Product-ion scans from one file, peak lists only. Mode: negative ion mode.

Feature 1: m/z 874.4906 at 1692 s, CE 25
dominant: m/z 116.929
minor: m/z 117.929

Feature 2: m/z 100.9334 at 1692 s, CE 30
dominant: m/z 100.933
intermediate: m/z 83.931
minor: m/z 59.014

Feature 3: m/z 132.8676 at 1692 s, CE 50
dominant: m/z 132.867
intermediate: m/z 75.962
minor: m/z 76.970; 94.980; 94.992; 97.931; 99.925

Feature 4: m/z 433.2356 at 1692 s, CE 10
dominant: m/z 433.235
minor: m/z 152.995; 174.956

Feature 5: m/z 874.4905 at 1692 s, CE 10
dominant: m/z 116.928
minor: m/z 112.985; 117.928; 874.490

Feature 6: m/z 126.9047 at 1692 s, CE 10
dominant: m/z 126.905
minor: m/z 125.873; 126.881; 126.979; 127.015; 127.112

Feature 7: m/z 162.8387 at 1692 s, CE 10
dominant: m/z 162.839
minor: m/z 118.992; 125.873; 127.870

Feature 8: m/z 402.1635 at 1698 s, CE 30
dominant: m/z 366.186; 402.163
intermediate: m/z 99.925; 103.912; 118.899; 119.907; 135.902; 367.188
minor: m/z 83.930; 100.933; 116.928; 265.254; 322.197

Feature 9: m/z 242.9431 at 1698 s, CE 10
dominant: m/z 174.956

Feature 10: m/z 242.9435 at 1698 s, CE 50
dominant: m/z 118.966; 146.961
minor: m/z 68.996; 90.971; 120.962

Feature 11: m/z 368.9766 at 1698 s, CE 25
dominant: m/z 168.989
intermediate: m/z 164.927; 218.986; 368.976
minor: m/z 118.993; 145.931; 174.956

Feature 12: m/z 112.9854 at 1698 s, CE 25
dominant: m/z 68.995

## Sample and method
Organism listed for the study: Homo sapiens
Title: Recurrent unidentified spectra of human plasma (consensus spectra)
